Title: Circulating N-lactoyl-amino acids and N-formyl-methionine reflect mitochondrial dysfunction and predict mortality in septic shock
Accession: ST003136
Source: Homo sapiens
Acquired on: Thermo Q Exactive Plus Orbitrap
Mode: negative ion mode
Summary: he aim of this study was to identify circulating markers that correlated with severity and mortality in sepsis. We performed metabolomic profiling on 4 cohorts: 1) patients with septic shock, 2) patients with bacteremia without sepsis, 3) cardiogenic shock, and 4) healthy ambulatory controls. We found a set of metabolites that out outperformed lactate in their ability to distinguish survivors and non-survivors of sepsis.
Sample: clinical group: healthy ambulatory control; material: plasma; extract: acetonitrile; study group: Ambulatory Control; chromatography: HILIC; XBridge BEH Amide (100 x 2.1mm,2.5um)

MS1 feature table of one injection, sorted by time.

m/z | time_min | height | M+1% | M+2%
197.973 | 3.67 | 1.2e5 | - | -
125.946 | 3.67 | 1.2e5 | - | -
302.115 | 3.67 | 1.0e5 | - | -
168.030 | 3.67 | 9.8e4 | - | -
106.923 | 3.67 | 8.9e4 | - | -
126.056 | 3.67 | 8.5e4 | - | -
138.988 | 3.67 | 5.3e4 | - | -
839.337 | 3.67 | 5.3e4 | - | -
134.013 | 3.67 | 4.4e4 | - | -
196.843 | 3.67 | 3.6e4 | - | -
241.965 | 3.67 | 3.5e4 | - | -
297.243 | 3.67 | 3.5e4 | - | -
301.983 | 3.67 | 3.1e4 | - | -
128.035 | 3.69 | 6.8e5 | 6 | -
166.018 | 3.69 | 6.7e5 | - | -
112.999 | 3.69 | 6.2e5 | 9 | 15
131.035 | 3.69 | 5.1e5 | - | -
188.083 | 3.69 | 4.3e5 | - | -
112.986 | 3.69 | 4.3e5 | - | -
283.082 | 3.69 | 4.3e5 | - | -
261.007 | 3.69 | 4.3e5 | - | -
145.051 | 3.69 | 3.5e5 | - | -
119.045 | 3.69 | 3.4e5 | - | -
105.019 | 3.69 | 3.2e5 | - | -
126.031 | 3.69 | 2.7e5 | - | -
159.066 | 3.69 | 2.6e5 | - | -
187.098 | 3.69 | 2.5e5 | - | -
173.082 | 3.69 | 2.5e5 | - | -
130.051 | 3.69 | 2.3e5 | - | -
257.176 | 3.69 | 2.0e5 | - | -
127.015 | 3.69 | 2.0e5 | - | -
108.030 | 3.69 | 1.9e5 | - | -
167.066 | 3.69 | 1.9e5 | - | -
112.015 | 3.69 | 1.6e5 | - | -
481.245 | 3.69 | 1.4e5 | - | -
123.949 | 3.69 | 1.4e5 | - | -
196.028 | 3.69 | 1.3e5 | - | -
128.010 | 3.69 | 1.0e5 | - | -
288.779 | 3.69 | 9.0e4 | - | -
150.056 | 3.69 | 8.2e4 | - | -
108.920 | 3.69 | 8.1e4 | - | -
120.049 | 3.69 | 7.9e4 | - | -
121.033 | 3.69 | 7.9e4 | - | -
157.051 | 3.69 | 7.8e4 | - | -
203.050 | 3.69 | 7.4e4 | - | -
838.005 | 3.69 | 6.6e4 | - | -
201.113 | 3.69 | 6.6e4 | - | -
185.082 | 3.69 | 6.5e4 | - | -
121.044 | 3.69 | 5.4e4 | - | -
138.020 | 3.69 | 5.2e4 | - | -
140.035 | 3.69 | 3.8e4 | - | -
138.056 | 3.69 | 3.4e4 | - | -
138.031 | 3.69 | 3.2e4 | - | -
90.019 | 3.71 | 7.5e5 | - | -
88.004 | 3.71 | 7.2e5 | - | -
129.056 | 3.71 | 7.0e5 | 7 | -
167.108 | 3.71 | 6.7e5 | - | -
220.114 | 3.71 | 6.7e5 | - | -
144.067 | 3.71 | 6.5e5 | 7 | -
145.014 | 3.71 | 6.5e5 | - | -
225.077 | 3.71 | 5.0e5 | - | -
211.098 | 3.71 | 4.5e5 | - | -
129.036 | 3.71 | 4.2e5 | - | -
94.981 | 3.71 | 4.0e5 | - | -
255.088 | 3.71 | 3.7e5 | - | -
207.014 | 3.71 | 3.7e5 | - | -
132.055 | 3.71 | 3.6e5 | 15 | -
158.082 | 3.71 | 3.4e5 | - | -
177.023 | 3.71 | 3.2e5 | - | -
79.957 | 3.71 | 3.1e5 | - | -
188.093 | 3.71 | 3.0e5 | - | -
251.021 | 3.71 | 2.8e5 | - | -
283.264 | 3.71 | 2.7e5 | - | -
255.160 | 3.71 | 2.6e5 | - | -
183.139 | 3.71 | 2.5e5 | - | -
147.066 | 3.71 | 2.5e5 | - | -
273.008 | 3.71 | 2.4e5 | - | -
210.033 | 3.71 | 2.3e5 | - | -
189.004 | 3.71 | 2.2e5 | - | -
186.114 | 3.71 | 2.1e5 | - | -
279.233 | 3.71 | 2.0e5 | - | -
224.056 | 3.71 | 1.9e5 | - | -
281.249 | 3.71 | 1.8e5 | 29 | -
228.043 | 3.71 | 1.8e5 | - | -
196.048 | 3.71 | 1.7e5 | - | -
143.035 | 3.71 | 1.7e5 | - | -
139.017 | 3.71 | 1.7e5 | - | -
112.040 | 3.71 | 1.6e5 | - | -
161.082 | 3.71 | 1.5e5 | - | -
237.077 | 3.71 | 1.4e5 | - | -
208.062 | 3.71 | 1.3e5 | - | -
157.062 | 3.71 | 1.3e5 | - | -
250.024 | 3.71 | 1.2e5 | - | -
92.975 | 3.71 | 1.2e5 | - | -
253.145 | 3.71 | 1.2e5 | - | -
222.077 | 3.71 | 1.1e5 | - | -
172.062 | 3.71 | 1.1e5 | - | -
99.045 | 3.71 | 1.1e5 | - | -
91.051 | 3.71 | 1.0e5 | - | -
114.056 | 3.71 | 1.0e5 | - | -
